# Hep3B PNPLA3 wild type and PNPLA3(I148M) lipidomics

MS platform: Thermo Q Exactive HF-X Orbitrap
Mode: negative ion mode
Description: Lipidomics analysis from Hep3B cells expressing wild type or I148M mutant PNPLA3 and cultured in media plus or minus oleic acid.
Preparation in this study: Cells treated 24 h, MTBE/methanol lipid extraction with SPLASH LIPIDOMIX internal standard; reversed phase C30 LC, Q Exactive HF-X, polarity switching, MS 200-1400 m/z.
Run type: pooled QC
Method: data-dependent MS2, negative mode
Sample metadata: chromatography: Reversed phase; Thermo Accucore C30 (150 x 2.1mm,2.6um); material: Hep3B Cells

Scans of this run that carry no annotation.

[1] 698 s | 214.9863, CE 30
(62.0830, 999); (175.0556, 706); (206.2632, 625); (206.9263, 704)

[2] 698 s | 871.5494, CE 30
(62.0875, 336); (63.0085, 202); (115.8518, 182); (115.9675, 204); (135.0089, 192); (183.7864, 157); (302.8293, 999); (614.6531, 194);
(703.0982, 306); (808.4735, 221)

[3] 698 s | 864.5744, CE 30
(141.9394, 380); (145.9514, 363); (153.0031, 412); (250.2444, 392); (287.9411, 441); (302.8210, 999); (302.8411, 639); (500.5529, 388);
(702.6428, 622)

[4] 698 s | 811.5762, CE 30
(78.9579, 264); (96.9684, 44); (152.9949, 767); (153.9981, 48); (283.2640, 999); (284.2674, 646); (302.8343, 51); (303.2325, 196);
(304.2361, 180); (419.2563, 112); (420.2596, 116); (437.2662, 81); (438.2706, 66)

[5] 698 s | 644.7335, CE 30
(61.9605, 290); (90.1083, 273); (108.0462, 249); (113.8419, 280); (144.0062, 283); (146.0988, 264); (214.1853, 388); (214.1979, 999);
(224.1217, 300); (285.2607, 318); (302.8347, 413)

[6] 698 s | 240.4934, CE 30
(80.0639, 271); (208.2497, 307); (214.1737, 401); (214.1862, 999)

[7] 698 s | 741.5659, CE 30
(140.0108, 67); (196.0371, 41); (279.2328, 999); (280.2362, 792); (281.2484, 412); (282.2517, 301)

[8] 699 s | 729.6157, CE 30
(61.9791, 904); (75.0248, 715); (96.1214, 713); (125.9482, 680); (130.9355, 704); (260.3036, 724); (265.1282, 708); (268.7714, 658);
(302.8330, 999); (377.4156, 707); (390.7279, 717); (403.2552, 703); (493.0626, 688); (539.0411, 756); (547.9793, 774)

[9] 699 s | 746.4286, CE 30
(62.0719, 235); (62.0735, 198); (74.8813, 205); (76.0792, 209); (120.9047, 223); (121.8777, 197); (131.0715, 218); (143.9064, 205);
(155.0414, 196); (283.2427, 373); (302.8328, 999); (327.2323, 355); (436.2817, 280); (488.4408, 221); (702.4454, 289); (705.6359, 219);
(711.4789, 222); (742.9484, 222)

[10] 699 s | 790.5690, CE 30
(58.0412, 106); (140.0108, 123); (232.8388, 111); (235.0695, 97); (241.2169, 300); (248.1895, 125); (253.2169, 723); (269.2483, 374);
(281.2482, 798); (302.8216, 327); (302.8428, 214); (303.2329, 253); (307.2645, 150); (329.2484, 999); (422.1374, 106); (549.1292, 115);
(588.0187, 106); (684.9874, 127); (702.7639, 210)

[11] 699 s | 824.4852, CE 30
(61.9810, 236); (134.8557, 294); (150.8282, 283); (302.8265, 999); (360.9354, 287); (364.0778, 233); (378.3846, 232); (388.8080, 272);
(397.3678, 235); (430.8606, 237); (464.4691, 310); (476.2050, 245); (487.0691, 277); (494.5945, 258); (516.3661, 283); (563.7929, 237);
(604.5966, 304)

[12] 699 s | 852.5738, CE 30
(62.0817, 110); (77.0476, 110); (142.0241, 134); (255.2323, 178); (281.2486, 618); (302.8298, 588); (303.2330, 999); (329.2476, 151);
(436.9699, 124); (702.3315, 182)

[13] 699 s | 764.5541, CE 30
(140.0108, 53); (196.0375, 42); (241.2171, 611); (255.2328, 522); (259.2430, 143); (281.2484, 648); (302.8201, 41); (302.8401, 52);
(303.2328, 999); (478.2968, 43); (701.5005, 33)

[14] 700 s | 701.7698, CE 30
(63.0341, 289); (78.0436, 333); (95.8889, 305); (168.0424, 999); (299.9521, 382); (302.8234, 779); (302.8421, 417); (474.3589, 312);
(558.5321, 342)

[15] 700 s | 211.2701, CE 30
(50.3821, 714); (56.8604, 904); (61.0934, 743); (61.9540, 999); (65.6056, 845); (74.1633, 804); (89.7536, 836); (111.2186, 755);
(112.9844, 886)

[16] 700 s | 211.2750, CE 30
(61.9536, 999); (70.0619, 864); (87.9937, 790); (112.9844, 876); (153.1593, 915); (156.9202, 886); (161.8997, 708); (167.1073, 946);
(209.0134, 805)

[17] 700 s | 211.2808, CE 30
(112.9845, 999); (142.9045, 727); (201.9350, 766)

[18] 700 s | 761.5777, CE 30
(78.9579, 491); (152.9950, 992); (162.1222, 104); (166.0820, 97); (168.0418, 524); (253.2169, 463); (254.2199, 196); (255.2326, 373);
(256.2361, 134); (281.2488, 163); (282.2517, 148); (283.2643, 986); (284.2681, 999); (302.8239, 713); (302.8454, 236); (419.2558, 188);
(420.2602, 148); (437.2695, 111); (510.5671, 93); (549.8078, 101); (578.8142, 139); (621.3127, 106); (701.5607, 741); (715.9883, 281)

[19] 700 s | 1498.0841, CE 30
(279.2326, 999); (281.2487, 307); (293.7297, 104); (294.2186, 107); (302.8335, 477); (421.7141, 111); (669.1200, 133); (701.9772, 177);
(1223.5183, 124); (1344.1857, 120); (1412.7617, 136)

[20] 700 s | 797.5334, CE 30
(68.9946, 39); (71.9060, 32); (99.0440, 35); (104.9854, 33); (112.9846, 42); (128.1699, 32); (241.2170, 306); (283.2627, 50);
(288.2924, 999); (303.2330, 64); (322.2923, 34); (473.8144, 33); (485.0517, 35)

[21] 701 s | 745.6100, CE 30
(62.0764, 591); (144.1639, 331); (302.8376, 999); (406.8126, 308); (472.3838, 323); (702.4692, 439)

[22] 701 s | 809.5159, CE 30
(58.0575, 224); (61.0042, 246); (69.9017, 198); (219.1047, 210); (279.2322, 307); (280.2359, 240); (302.8202, 999); (302.8422, 908);
(415.7075, 248); (479.1300, 236); (665.3384, 274); (685.8262, 256); (701.3997, 268); (718.2751, 415); (725.2448, 244)

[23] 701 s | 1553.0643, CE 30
(121.5890, 276); (152.9952, 587); (175.1236, 294); (283.2637, 999); (302.8192, 697); (302.8397, 753); (303.2321, 393); (320.6431, 296);
(328.0114, 302); (403.9957, 294); (617.0269, 306); (702.1396, 419); (1527.1117, 346)

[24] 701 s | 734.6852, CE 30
(56.9416, 219); (62.0606, 289); (64.9634, 223); (107.0786, 210); (209.1700, 205); (284.2005, 237); (302.8280, 999); (399.9971, 217);
(405.9554, 222); (702.0270, 260)

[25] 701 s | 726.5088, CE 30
(62.0625, 372); (62.0642, 409); (92.0968, 327); (179.1442, 279); (241.8772, 281); (255.2327, 598); (278.2022, 353); (291.2327, 863);
(302.8246, 999); (336.1490, 410); (702.3295, 342)

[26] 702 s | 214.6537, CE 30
(60.9925, 949); (154.9463, 999)

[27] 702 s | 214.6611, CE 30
(62.0632, 928); (62.0647, 999); (87.0320, 798); (139.9272, 713); (177.9244, 925)

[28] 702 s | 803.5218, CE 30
(168.0426, 48); (224.0687, 42); (253.2171, 264); (254.2200, 159); (255.2328, 411); (256.2362, 230); (279.2328, 999); (280.2362, 660);
(281.2484, 287); (282.2517, 204); (302.8238, 109); (702.9013, 54)

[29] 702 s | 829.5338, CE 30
(168.0427, 50); (279.2328, 999); (280.2361, 563); (281.2482, 421); (282.2518, 207); (302.8267, 103); (588.3002, 31)

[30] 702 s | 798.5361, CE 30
(62.0738, 61); (71.0542, 48); (112.9848, 49); (129.0492, 42); (177.9643, 53); (203.0533, 52); (241.2166, 338); (242.2208, 176);
(288.2925, 999); (289.2958, 813); (293.2237, 49); (302.8324, 193); (315.8105, 51); (384.7052, 54); (450.0149, 52); (464.5099, 50);
(547.1592, 45); (702.6551, 57); (715.8129, 56); (718.8370, 50)

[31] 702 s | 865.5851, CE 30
(62.0675, 400); (63.0387, 375); (74.0803, 312); (99.0997, 302); (168.1601, 359); (185.2085, 302); (302.8233, 999); (399.8866, 359);
(441.4867, 336); (469.2245, 406); (760.6062, 360)

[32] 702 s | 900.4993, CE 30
(86.0666, 142); (104.9542, 158); (111.1363, 149); (230.8301, 172); (302.8232, 999); (309.2988, 175); (334.9861, 171); (375.1855, 181);
(384.7627, 150); (406.4068, 152); (543.5458, 181); (709.3981, 438); (801.4194, 178)

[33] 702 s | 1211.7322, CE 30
(85.8749, 147); (89.9442, 168); (112.1261, 148); (130.0577, 136); (288.8114, 162); (302.8324, 999); (464.4321, 187); (709.4468, 263);
(821.1304, 165); (844.7413, 176)

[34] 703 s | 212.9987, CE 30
(62.0499, 40); (130.8726, 33); (144.8547, 32); (168.9886, 999)

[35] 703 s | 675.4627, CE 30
(62.0559, 275); (80.8926, 219); (83.9405, 237); (302.8255, 999)

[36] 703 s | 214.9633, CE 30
(55.0013, 991); (62.0738, 999); (111.0998, 907); (116.0101, 867); (134.8732, 921)

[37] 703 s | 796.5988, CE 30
(62.0719, 132); (62.0739, 126); (141.1133, 135); (148.1463, 123); (181.9894, 152); (241.2170, 608); (287.2865, 999); (302.8264, 574);
(302.8471, 262); (312.9287, 146); (318.0742, 136); (328.9439, 151); (376.4054, 164); (461.1372, 125); (702.5311, 177)

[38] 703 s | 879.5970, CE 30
(62.0618, 443); (68.9468, 264); (108.0250, 250); (123.9113, 283); (186.1812, 277); (232.1866, 265); (302.8344, 999); (303.7812, 323);
(338.6792, 303); (431.8026, 375); (621.1872, 316); (702.2155, 632)

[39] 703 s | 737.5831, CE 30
(62.0752, 32); (62.0767, 35); (168.0422, 49); (241.2170, 395); (273.7235, 32); (288.2924, 999); (300.7578, 31); (302.8179, 53);
(302.8391, 93); (592.9852, 30); (702.7479, 32)

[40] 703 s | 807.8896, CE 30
(61.9897, 159); (88.0629, 132); (110.0023, 126); (148.8444, 147); (211.9737, 999); (279.2331, 232); (287.2330, 168); (302.8202, 180);
(302.8371, 229); (326.3396, 131); (343.3260, 143); (468.3104, 141); (764.1846, 151)
